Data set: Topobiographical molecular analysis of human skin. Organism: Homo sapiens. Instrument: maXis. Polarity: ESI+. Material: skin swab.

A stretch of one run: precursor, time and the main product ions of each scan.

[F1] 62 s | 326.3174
[
121.0981 (9)
123.1188 (11)
133.0892 (8)
182.1959 (9)
195.1743 (8)
267.2662 (14)
268.2691 (11)
285.2789 (100)
286.2801 (8)
303.2849 (17)
]

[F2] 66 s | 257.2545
[
111.0775 (70)
121.1025 (76)
125.0988 (68)
131.1086 (73)
145.1217 (56)
181.1582 (76)
215.1944 (76)
219.2094 (100)
220.2146 (63)
237.2130 (64)
]

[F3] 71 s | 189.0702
[
115.0517 (17)
116.0559 (9)
117.0593 (14)
118.0665 (18)
142.0603 (15)
144.0802 (17)
146.0590 (100)
147.0630 (15)
149.9658 (11)
170.0665 (10)
]

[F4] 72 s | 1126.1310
[
131.0683 (7)
146.0610 (21)
188.0698 (74)
189.0695 (12)
205.0973 (100)
206.1007 (15)
617.6373 (10)
677.9752 (10)
789.9903 (9)
922.0024 (13)
]

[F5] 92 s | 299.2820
[
95.0857 (9)
110.0959 (10)
209.1910 (13)
239.2360 (25)
257.2455 (100)
258.2521 (28)
259.2542 (9)
275.2586 (13)
276.2607 (15)
289.2778 (10)
]

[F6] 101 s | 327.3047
[
111.0804 (6)
123.1175 (7)
194.2005 (7)
201.1840 (7)
267.2667 (11)
268.2666 (9)
285.2779 (100)
286.2825 (18)
303.2850 (12)
304.3130 (8)
]

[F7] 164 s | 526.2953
[
110.0741 (27)
267.1588 (91)
268.0023 (28)
281.1481 (42)
283.1428 (43)
313.1089 (27)
325.0876 (32)
327.1577 (28)
523.2298 (35)
526.2936 (100)
]

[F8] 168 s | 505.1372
[
191.1431 (10)
195.1050 (8)
209.1539 (8)
211.1686 (12)
265.1362 (13)
267.1554 (21)
337.1036 (9)
445.1049 (9)
503.1991 (9)
505.1318 (100)
]

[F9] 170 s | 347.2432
[
102.0693 (8)
115.0390 (8)
122.0392 (7)
157.0924 (7)
170.0580 (7)
177.0905 (7)
185.1141 (100)
186.1188 (15)
188.0633 (7)
280.1570 (7)
]

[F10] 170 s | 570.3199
[
91.0570 (29)
163.0688 (26)
175.0934 (27)
233.0527 (25)
240.1320 (25)
323.1461 (28)
361.1670 (33)
527.5182 (26)
567.7922 (25)
570.3135 (100)
]

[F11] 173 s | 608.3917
[
133.0812 (20)
177.1169 (16)
221.1395 (11)
267.1561 (17)
303.0831 (52)
449.1428 (10)
591.3539 (34)
592.3685 (19)
593.3789 (9)
608.3859 (100)
]

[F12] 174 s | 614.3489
[
107.0599 (43)
303.0862 (89)
412.1284 (41)
417.1525 (38)
451.1526 (35)
465.1313 (97)
551.3104 (37)
594.3716 (38)
600.6554 (37)
614.3461 (100)
]

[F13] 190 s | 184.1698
[
97.9680 (15)
109.0963 (6)
117.0681 (7)
123.0862 (6)
124.0498 (6)
127.1120 (17)
127.9732 (7)
141.9600 (12)
156.1401 (9)
184.1694 (100)
]

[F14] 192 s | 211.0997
[
100.1183 (7)
105.0323 (63)
106.0369 (13)
107.0867 (8)
109.1041 (7)
149.0601 (100)
150.0639 (23)
181.0813 (7)
191.0522 (7)
191.1732 (8)
]

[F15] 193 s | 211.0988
[
92.0290 (4)
98.0660 (5)
105.0335 (35)
109.0979 (4)
149.0604 (100)
150.0074 (5)
150.0636 (25)
151.0696 (8)
151.9691 (5)
191.1044 (5)
]

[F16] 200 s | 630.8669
[
437.2354 (29)
481.2702 (37)
611.3345 (61)
619.8698 (58)
620.8610 (43)
622.3394 (38)
622.8497 (29)
623.3546 (66)
628.3884 (100)
628.8873 (48)
]

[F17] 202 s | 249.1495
[
109.0647 (74)
119.0437 (83)
123.1193 (100)
127.0706 (54)
151.0684 (83)
157.1047 (71)
185.0570 (57)
202.9807 (60)
206.0827 (60)
247.1006 (57)
]

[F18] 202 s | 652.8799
[
155.0711 (13)
177.1158 (13)
641.8837 (18)
642.3903 (15)
644.3585 (15)
644.8678 (16)
645.3610 (13)
650.4044 (31)
650.8941 (31)
652.8702 (100)
]

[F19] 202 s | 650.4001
[
177.1099 (26)
337.0975 (30)
339.1704 (29)
415.2502 (32)
481.2491 (29)
641.8819 (38)
642.3892 (46)
644.3678 (35)
644.8662 (28)
650.3934 (100)
]

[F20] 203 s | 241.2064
[
123.1153 (9)
131.0707 (5)
166.1244 (5)
184.9948 (5)
208.1400 (5)
218.0975 (8)
223.1725 (5)
239.1264 (10)
239.2349 (7)
241.2031 (100)
]

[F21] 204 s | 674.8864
[
133.0859 (18)
151.0415 (19)
177.1140 (14)
313.0907 (26)
663.8891 (19)
664.9017 (13)
666.3779 (21)
672.4072 (53)
672.9089 (28)
674.8865 (100)
]

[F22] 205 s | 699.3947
[
133.0855 (24)
217.1045 (13)
349.1879 (16)
437.2338 (15)
481.2568 (13)
688.3645 (21)
696.3694 (30)
696.8965 (100)
697.2318 (17)
697.3986 (60)
]

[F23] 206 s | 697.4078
[
111.0457 (26)
131.0695 (28)
133.0875 (23)
177.1105 (17)
222.1505 (17)
349.1900 (26)
686.4008 (25)
686.9166 (22)
694.4210 (100)
694.9174 (74)
]

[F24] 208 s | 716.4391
[
95.0458 (22)
133.0865 (61)
181.0519 (26)
233.1602 (28)
393.2146 (40)
525.2722 (28)
657.3572 (26)
708.4454 (32)
713.1829 (23)
716.4360 (100)
]

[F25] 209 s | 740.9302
[
129.1070 (14)
149.0742 (13)
353.1297 (13)
393.2101 (28)
477.1714 (14)
589.3802 (14)
738.4409 (58)
738.9553 (42)
739.2097 (15)
740.9276 (100)
]

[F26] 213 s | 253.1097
[
118.0502 (11)
125.1063 (19)
128.0250 (14)
153.0208 (35)
170.0482 (31)
177.1035 (22)
178.0986 (18)
195.0448 (13)
219.2108 (15)
253.1103 (100)
]

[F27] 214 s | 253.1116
[
125.1071 (16)
142.1373 (11)
153.0208 (29)
170.0479 (29)
177.0993 (14)
219.2135 (10)
237.2196 (14)
251.0916 (11)
251.1615 (11)
253.1107 (100)
]

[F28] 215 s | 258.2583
[
96.0115 (74)
113.0981 (100)
125.0993 (89)
136.1191 (89)
139.1113 (74)
179.1760 (81)
193.0856 (78)
223.1026 (85)
237.2291 (89)
238.0965 (78)
]

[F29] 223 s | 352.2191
[
119.0871 (18)
139.1090 (18)
175.0669 (18)
201.1437 (18)
238.1660 (20)
308.2588 (19)
311.1895 (18)
349.1997 (20)
350.2017 (34)
352.2179 (100)
]

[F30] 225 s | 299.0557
[
158.9780 (9)
160.9730 (19)
200.9871 (11)
237.0917 (9)
255.0067 (10)
257.2460 (24)
275.2598 (8)
297.0549 (100)
297.1472 (10)
299.0533 (64)
]

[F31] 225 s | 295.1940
[
149.1344 (44)
157.0482 (44)
158.9758 (94)
200.9869 (82)
209.1189 (74)
237.0902 (44)
239.2404 (44)
255.0095 (95)
279.1372 (100)
293.1748 (49)
]

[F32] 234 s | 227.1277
[
96.9606 (7)
105.0331 (9)
109.0688 (8)
110.1053 (9)
137.0974 (10)
139.1090 (8)
164.9426 (17)
184.1278 (9)
209.1604 (9)
227.1241 (100)
]

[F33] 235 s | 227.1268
[
105.0310 (10)
123.0762 (7)
125.0978 (8)
135.0796 (10)
163.9396 (8)
191.1787 (18)
209.1498 (9)
209.1894 (9)
225.1075 (9)
227.1249 (100)
]

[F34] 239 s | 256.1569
[
95.0845 (8)
103.0781 (9)
105.0337 (23)
112.9925 (7)
121.0997 (6)
135.0427 (6)
163.0755 (100)
164.0793 (13)
177.1645 (8)
193.2017 (6)
]

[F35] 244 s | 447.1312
[
149.0615 (10)
227.1283 (19)
241.0691 (24)
243.1231 (9)
297.1245 (11)
303.0466 (9)
413.2138 (12)
429.1134 (11)
445.2388 (10)
447.1288 (100)
]

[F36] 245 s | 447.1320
[
183.0276 (8)
207.0591 (9)
209.1565 (8)
211.0239 (8)
261.1078 (10)
310.1080 (8)
393.2682 (9)
429.1163 (14)
445.1798 (8)
447.1297 (100)
]

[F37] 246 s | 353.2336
[
98.0699 (6)
125.0571 (9)
133.1020 (9)
209.1498 (8)
217.0330 (6)
282.1502 (6)
312.1526 (6)
336.2511 (5)
351.2117 (19)
353.2297 (100)
]

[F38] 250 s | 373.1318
[
107.0126 (9)
120.9865 (8)
134.1109 (9)
177.1406 (8)
229.1462 (10)
343.0727 (18)
344.1000 (9)
349.2325 (8)
371.1181 (8)
373.1272 (100)
]

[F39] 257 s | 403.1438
[
150.0657 (9)
153.0246 (9)
223.0282 (9)
278.1204 (9)
301.0727 (10)
311.0504 (12)
357.0775 (10)
358.2927 (9)
401.2766 (13)
403.1381 (100)
]

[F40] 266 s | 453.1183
[
147.0489 (6)
330.1723 (6)
375.6629 (6)
423.0684 (7)
435.2507 (6)
438.0898 (10)
439.0984 (7)
451.2247 (7)
451.2782 (10)
453.1150 (100)
]

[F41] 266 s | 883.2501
[
423.0701 (65)
424.0739 (20)
425.0715 (6)
451.2795 (6)
453.1150 (100)
454.1171 (23)
455.1214 (6)
456.1237 (5)
471.1342 (6)
883.2446 (30)
]

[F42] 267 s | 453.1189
[
123.0487 (5)
150.0147 (6)
240.1256 (6)
376.6655 (8)
423.0627 (7)
435.3021 (9)
438.0942 (14)
439.0987 (7)
451.2632 (5)
453.1157 (100)
]

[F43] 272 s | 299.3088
[
108.0564 (7)
141.1621 (7)
239.2406 (10)
240.2325 (100)
241.2339 (17)
254.2490 (15)
257.2433 (35)
258.2512 (23)
275.2575 (12)
276.2592 (8)
]

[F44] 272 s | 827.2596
[
255.2340 (6)
367.0752 (6)
377.0714 (7)
395.0716 (9)
423.1037 (13)
424.1081 (10)
425.1210 (100)
425.2654 (7)
426.1233 (26)
427.1248 (11)
]

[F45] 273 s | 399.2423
[
211.1316 (33)
231.0631 (34)
255.0698 (33)
257.0432 (100)
272.0633 (60)
284.0656 (30)
330.0732 (27)
371.0800 (28)
373.0915 (34)
399.2405 (43)
]

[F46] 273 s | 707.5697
[
240.2325 (35)
241.2361 (10)
262.2131 (9)
307.2675 (18)
308.2725 (9)
365.1434 (10)
365.2786 (58)
366.2830 (17)
367.2668 (8)
707.5641 (100)
]

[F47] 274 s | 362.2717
[
110.0722 (22)
126.0528 (30)
142.0271 (23)
164.0780 (23)
240.2285 (34)
243.1014 (23)
307.2735 (30)
314.2071 (23)
327.2451 (30)
362.2724 (100)
]

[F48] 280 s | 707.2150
[
184.0712 (9)
211.1106 (12)
239.1346 (9)
335.0499 (10)
351.9015 (9)
365.0997 (100)
365.2238 (15)
366.1037 (45)
383.1072 (9)
588.6948 (9)
]

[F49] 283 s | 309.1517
[
107.0487 (16)
133.0647 (16)
137.0601 (21)
147.0454 (15)
161.0587 (25)
162.0674 (15)
235.0709 (14)
255.1061 (14)
277.1237 (14)
309.1488 (100)
]

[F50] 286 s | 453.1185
[
233.1284 (8)
267.2314 (7)
371.1948 (8)
374.2098 (8)
376.7080 (8)
393.1838 (8)
423.0711 (11)
438.0905 (10)
451.2679 (15)
453.1156 (100)
]

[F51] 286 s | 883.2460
[
423.0708 (51)
424.0686 (19)
425.0771 (15)
438.0883 (10)
441.0843 (6)
449.2037 (6)
451.2370 (4)
453.1155 (100)
454.1177 (28)
455.1286 (19)
]

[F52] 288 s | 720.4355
[
270.2736 (9)
288.2901 (100)
289.2940 (21)
359.1064 (7)
360.0846 (7)
385.0906 (10)
403.1017 (60)
418.1121 (8)
433.1483 (97)
434.1504 (11)
]

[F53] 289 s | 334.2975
[
105.0343 (14)
117.0746 (11)
149.0590 (13)
289.2315 (13)
298.2702 (17)
316.2827 (59)
317.2881 (17)
319.2280 (14)
332.3084 (14)
334.2939 (100)
]

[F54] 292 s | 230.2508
[
105.0331 (6)
121.0631 (8)
129.0686 (6)
145.9252 (6)
163.9382 (7)
189.1335 (7)
202.1178 (7)
212.2400 (11)
228.2681 (17)
230.2476 (100)
]

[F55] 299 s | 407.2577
[
93.0483 (5)
121.0402 (17)
157.1220 (9)
260.1385 (6)
284.0033 (6)
284.1440 (6)
373.2581 (7)
389.2444 (39)
405.2308 (6)
407.2527 (100)
]

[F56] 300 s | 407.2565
[
121.0399 (15)
146.1005 (7)
165.1265 (8)
217.0915 (8)
249.0364 (8)
324.1847 (8)
361.2078 (9)
389.2395 (26)
405.2496 (10)
407.2532 (100)
]

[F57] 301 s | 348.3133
[
123.0464 (8)
180.9928 (9)
263.1776 (8)
272.2302 (8)
312.2851 (19)
327.1589 (8)
330.3001 (54)
331.3081 (12)
337.1593 (10)
348.3112 (100)
]

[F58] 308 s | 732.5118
[
282.2801 (10)
300.2850 (10)
316.3195 (16)
317.3239 (6)
318.3007 (100)
319.3041 (25)
320.3048 (6)
437.1933 (5)
]

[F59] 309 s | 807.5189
[
268.2647 (15)
335.3036 (18)
390.3030 (8)
393.3072 (100)
394.3119 (23)
395.3130 (6)
415.2110 (5)
437.1948 (9)
]

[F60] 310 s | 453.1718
[
131.0843 (50)
136.0634 (46)
137.0694 (50)
189.0924 (50)
243.0923 (46)
268.2681 (60)
355.0862 (52)
376.1678 (48)
408.3283 (100)
413.2674 (54)
]

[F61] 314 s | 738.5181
[
278.2825 (8)
288.2657 (10)
301.1723 (8)
308.2967 (21)
310.3079 (11)
326.3105 (28)
344.3164 (100)
345.3197 (24)
346.3208 (8)
417.1903 (11)
]

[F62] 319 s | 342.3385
[
105.0338 (4)
140.1121 (4)
141.9561 (5)
163.0745 (13)
171.0964 (4)
209.1307 (4)
209.1566 (4)
312.2018 (4)
340.2503 (5)
342.3361 (100)
]

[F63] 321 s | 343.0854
[
105.0343 (80)
149.0588 (87)
163.0758 (31)
265.0147 (20)
267.0178 (21)
269.0089 (21)
283.0217 (21)
341.0767 (19)
341.2627 (20)
343.0810 (100)
]

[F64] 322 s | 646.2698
[
105.0337 (5)
149.0599 (42)
150.0625 (6)
315.1239 (18)
332.1494 (5)
337.1050 (100)
]

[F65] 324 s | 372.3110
[
133.1043 (6)
149.0585 (11)
227.1267 (4)
268.2641 (5)
269.2618 (6)
275.1445 (4)
275.2006 (4)
313.2374 (8)
370.2618 (4)
372.3109 (100)
]

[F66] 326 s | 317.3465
[
109.1029 (23)
121.1003 (27)
141.0919 (18)
143.1050 (18)
149.0601 (100)
150.0640 (32)
151.0709 (18)
151.1467 (28)
180.1461 (20)
221.2357 (18)
]

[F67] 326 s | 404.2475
[
107.0513 (17)
135.0810 (37)
191.1077 (100)
192.1088 (13)
237.1466 (62)
238.1535 (21)
245.1349 (14)
277.1765 (6)
323.1662 (6)
347.1513 (6)
]

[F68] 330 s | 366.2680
[
153.0936 (8)
193.1408 (9)
196.0947 (8)
227.1199 (8)
323.1103 (7)
341.1354 (9)
348.2550 (29)
349.2515 (8)
364.2445 (11)
366.2631 (100)
]

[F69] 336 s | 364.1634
[
119.0524 (6)
151.1490 (7)
237.2230 (6)
305.1097 (7)
311.2469 (7)
321.1847 (7)
327.2345 (6)
345.2497 (9)
362.2287 (7)
364.1593 (100)
]

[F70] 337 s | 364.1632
[
159.1172 (14)
166.0860 (14)
185.0949 (15)
191.1036 (18)
193.1141 (16)
212.0969 (17)
326.2285 (20)
333.8784 (15)
362.2385 (19)
364.1611 (100)
]

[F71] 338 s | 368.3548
[
107.0846 (7)
118.0048 (6)
120.0263 (7)
133.0860 (6)
161.1247 (6)
202.1658 (7)
208.1486 (6)
249.1557 (7)
366.1386 (13)
368.3527 (100)
]

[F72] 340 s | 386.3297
[
101.0454 (8)
156.0796 (8)
170.1096 (7)
187.1143 (7)
209.1335 (7)
280.2698 (6)
327.2491 (11)
359.2003 (7)
371.2252 (7)
386.3269 (100)
]

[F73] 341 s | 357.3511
[
106.0482 (6)
129.0686 (7)
168.0931 (7)
285.2244 (7)
296.2935 (100)
297.2948 (33)
341.2423 (7)
355.2844 (7)
355.3652 (9)
357.3465 (66)
]

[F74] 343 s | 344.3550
[
97.0997 (2)
105.0331 (2)
163.0757 (5)
268.2431 (2)
296.2974 (2)
297.2976 (3)
329.2546 (1)
341.3580 (3)
342.3537 (20)
344.3520 (100)
]

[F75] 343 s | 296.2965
[
121.1003 (5)
137.1347 (4)
235.2077 (5)
237.1955 (5)
239.2379 (6)
251.1968 (6)
257.2453 (15)
275.2601 (6)
277.2195 (7)
296.2938 (100)
]

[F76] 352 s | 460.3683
[
133.1020 (49)
141.1117 (49)
162.1105 (100)
177.0878 (47)
195.1188 (53)
214.1692 (60)
219.1264 (51)
227.1267 (51)
344.6886 (47)
445.2220 (49)
]

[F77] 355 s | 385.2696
[
99.0821 (6)
138.0898 (29)
160.9556 (7)
196.0953 (73)
197.0285 (6)
197.0972 (10)
214.1139 (6)
315.2991 (10)
353.2725 (8)
385.2679 (100)
]

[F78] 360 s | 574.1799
[
93.0675 (23)
149.0251 (39)
183.1068 (24)
248.2151 (26)
283.1297 (24)
293.2051 (36)
341.0662 (26)
385.0882 (30)
572.3737 (31)
574.1738 (100)
]

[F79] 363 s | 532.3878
[
105.0336 (27)
163.0765 (13)
197.0118 (8)
277.2172 (10)
362.1278 (100)
363.1311 (15)
403.2344 (9)
515.3559 (32)
516.3599 (14)
532.3845 (29)
]

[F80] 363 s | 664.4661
[
163.0715 (5)
365.1347 (100)
366.1366 (32)
367.1331 (7)
647.4304 (5)
664.4672 (15)
]

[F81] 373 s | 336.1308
[
124.9615 (38)
253.1096 (34)
255.0141 (35)
257.2438 (46)
295.1677 (68)
304.6668 (38)
333.3371 (55)
334.2393 (34)
334.3277 (34)
336.1291 (100)
]

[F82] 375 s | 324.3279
[
109.1018 (13)
119.0914 (12)
239.1314 (12)
285.2785 (36)
293.1694 (11)
299.0615 (15)
302.2010 (14)
305.2455 (12)
309.1750 (12)
324.3255 (100)
]

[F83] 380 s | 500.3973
[
121.1047 (9)
155.0976 (8)
162.9956 (8)
175.1195 (8)
236.1483 (20)
291.2289 (14)
419.2245 (11)
420.2280 (10)
482.3815 (12)
500.3940 (100)
]

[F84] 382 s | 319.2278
[
120.9559 (7)
145.0953 (6)
171.1016 (7)
189.1115 (6)
193.1961 (7)
199.1804 (8)
229.1867 (6)
247.2451 (6)
283.2620 (6)
319.2233 (100)
]

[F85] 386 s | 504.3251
[
221.1425 (6)
239.1494 (17)
359.2078 (12)
360.2114 (7)
407.3366 (100)
408.3376 (18)
424.3602 (20)
425.3650 (10)
485.3501 (19)
502.3707 (8)
]

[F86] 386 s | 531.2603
[
133.0837 (5)
142.9368 (6)
235.0943 (6)
403.2257 (10)
427.2978 (7)
428.3002 (7)
452.3900 (13)
471.3090 (7)
529.3558 (26)
531.2568 (100)
]

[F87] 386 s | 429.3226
[
123.1171 (6)
145.0714 (6)
155.0852 (5)
197.1346 (6)
224.0867 (5)
324.3274 (15)
341.0990 (5)
388.1852 (5)
427.2815 (8)
429.3205 (100)
]

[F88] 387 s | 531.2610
[
133.0843 (2)
142.9381 (4)
239.0853 (3)
261.1464 (2)
291.2357 (2)
413.2564 (2)
451.2937 (2)
452.3937 (3)
529.3541 (14)
531.2567 (100)
]

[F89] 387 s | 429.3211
[
213.1055 (4)
247.2543 (5)
297.1868 (6)
311.2969 (5)
324.3238 (13)
325.3181 (7)
369.2940 (6)
422.2599 (4)
426.2608 (5)
429.3183 (100)
]

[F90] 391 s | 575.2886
[
142.9389 (2)
195.0613 (2)
239.0885 (2)
271.1643 (4)
325.2349 (3)
455.3341 (4)
494.3051 (3)
495.3205 (4)
496.4228 (3)
575.2830 (100)
]

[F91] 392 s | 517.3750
[
188.1039 (9)
219.9776 (6)
221.0837 (6)
299.7521 (6)
406.2485 (7)
497.3622 (12)
505.8803 (7)
514.3530 (15)
515.3553 (12)
517.3719 (100)
]

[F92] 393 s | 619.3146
[
142.9394 (3)
237.0642 (2)
239.0863 (4)
240.0928 (2)
265.1028 (3)
319.2230 (2)
363.2403 (2)
499.3588 (12)
500.3661 (5)
619.3094 (100)
]

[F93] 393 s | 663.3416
[
207.1725 (4)
239.0884 (7)
265.0978 (7)
309.1319 (5)
483.7730 (4)
543.3848 (28)
544.3892 (18)
561.4055 (4)
562.3979 (7)
663.3354 (100)
]

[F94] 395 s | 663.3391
[
142.9361 (7)
177.1102 (4)
184.0711 (4)
239.0851 (4)
243.1216 (4)
543.3861 (21)
544.3949 (11)
563.4008 (4)
583.4410 (11)
663.3368 (100)
]

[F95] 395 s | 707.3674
[
239.0856 (5)
265.1715 (3)
309.1281 (3)
587.4124 (34)
588.4133 (12)
605.4318 (11)
606.4272 (14)
607.4332 (11)
608.4290 (4)
707.3613 (100)
]

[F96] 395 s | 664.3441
[
221.1373 (17)
239.0832 (12)
265.1049 (20)
309.1277 (13)
499.3632 (20)
543.3873 (100)
544.3892 (32)
583.4368 (42)
605.4302 (12)
664.3414 (91)
]

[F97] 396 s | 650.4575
[
119.0741 (13)
134.0901 (14)
159.1121 (14)
165.1265 (14)
283.2626 (21)
307.2263 (14)
319.2223 (23)
337.1104 (18)
484.3333 (17)
650.4543 (100)
]

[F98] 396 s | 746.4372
[
649.4501 (100)
650.4538 (33)
651.4551 (8)
]

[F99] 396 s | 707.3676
[
133.0830 (7)
142.9401 (8)
237.0730 (7)
413.1900 (7)
587.4130 (34)
588.4160 (10)
606.4320 (6)
607.4301 (18)
627.4647 (8)
707.3610 (100)
]

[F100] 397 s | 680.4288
[
289.1602 (13)
351.2474 (38)
352.2589 (15)
366.3038 (12)
583.4446 (31)
600.4700 (100)
601.4693 (53)
602.4720 (14)
605.4133 (18)
677.4332 (20)
]

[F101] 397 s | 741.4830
[
124.0874 (5)
207.1344 (8)
270.2474 (6)
413.1973 (12)
483.3665 (6)
644.4922 (100)
645.4958 (36)
646.5013 (11)
649.4478 (62)
739.4487 (6)
]

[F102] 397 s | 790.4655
[
391.2088 (4)
675.4678 (5)
689.5335 (5)
690.5276 (6)
693.4750 (100)
694.4805 (54)
695.4851 (15)
696.5002 (4)
773.5547 (5)
]

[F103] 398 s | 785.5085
[
225.1235 (9)
316.8949 (11)
319.2315 (9)
413.1960 (12)
450.8821 (12)
457.2227 (10)
688.5183 (100)
689.5199 (35)
693.4747 (94)
773.5525 (12)
]

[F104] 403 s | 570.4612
[
133.0857 (14)
177.1146 (12)
255.2340 (22)
271.2659 (17)
315.2900 (15)
371.2282 (38)
553.4301 (76)
554.4323 (30)
555.4310 (10)
570.4534 (100)
]

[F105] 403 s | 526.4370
[
133.0859 (37)
221.1368 (18)
255.2297 (15)
327.1994 (57)
328.2019 (18)
421.3450 (14)
471.3176 (15)
509.4024 (100)
510.3981 (38)
526.4316 (86)
]

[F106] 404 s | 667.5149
[
293.1798 (6)
339.2509 (60)
340.2535 (14)
342.2437 (7)
342.7459 (5)
348.2413 (6)
351.2506 (100)
352.2539 (37)
506.3733 (6)
664.4692 (5)
]

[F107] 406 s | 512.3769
[
105.0328 (12)
177.0910 (100)
377.1949 (15)
499.2289 (21)
]

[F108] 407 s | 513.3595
[
105.0333 (33)
123.0437 (9)
143.1048 (4)
177.0909 (100)
178.0942 (12)
377.1938 (18)
513.3539 (42)
]

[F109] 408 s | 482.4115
[
133.0864 (14)
177.1122 (16)
223.2053 (33)
241.2142 (31)
283.1741 (61)
399.3079 (100)
400.3107 (67)
465.3786 (64)
466.3811 (25)
482.4047 (32)
]

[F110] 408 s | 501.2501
[
105.0327 (12)
161.1095 (10)
177.0905 (20)
227.1355 (9)
311.1997 (8)
396.1775 (10)
421.3467 (10)
499.3446 (13)
499.3737 (12)
501.2488 (100)
]

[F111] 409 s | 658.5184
[
133.0859 (9)
177.1084 (10)
221.1369 (10)
263.1454 (8)
267.2312 (8)
459.2805 (25)
561.3898 (11)
641.4832 (34)
643.4845 (9)
658.5099 (100)
]

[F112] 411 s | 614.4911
[
153.0223 (45)
177.1144 (33)
279.1614 (36)
315.2830 (42)
339.2479 (32)
415.2520 (49)
416.2551 (39)
534.3373 (100)
597.4587 (92)
598.4554 (40)
]

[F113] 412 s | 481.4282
[
177.1126 (15)
205.1950 (29)
223.2059 (36)
241.2161 (43)
283.1730 (78)
284.1750 (18)
399.3061 (54)
400.3139 (36)
465.3783 (100)
466.3828 (15)
]

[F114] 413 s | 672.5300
[
173.1549 (17)
175.1325 (7)
249.1996 (8)
283.2616 (7)
289.2376 (12)
347.2791 (9)
455.1306 (8)
655.4921 (18)
656.5045 (9)
672.5215 (100)
]

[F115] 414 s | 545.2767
[
137.1277 (5)
142.9373 (11)
185.1223 (4)
311.7419 (4)
329.2039 (11)
337.1998 (5)
397.2430 (5)
466.4062 (6)
543.3447 (8)
545.2726 (100)
]

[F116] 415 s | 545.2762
[
142.9399 (21)
295.1612 (8)
329.2073 (10)
330.2542 (8)
370.2495 (8)
373.2356 (9)
414.2636 (10)
421.2912 (8)
441.3195 (8)
545.2744 (100)
]

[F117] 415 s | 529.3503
[
297.1824 (13)
313.2128 (13)
355.2278 (13)
397.2719 (24)
398.2780 (20)
412.2926 (13)
413.2673 (13)
453.2933 (18)
510.3952 (14)
529.3499 (100)
]

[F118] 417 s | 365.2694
[
128.9827 (12)
173.0092 (8)
177.0083 (9)
251.0470 (15)
285.1361 (13)
303.1474 (13)
321.1568 (10)
339.1659 (21)
341.1552 (12)
365.2662 (100)
]
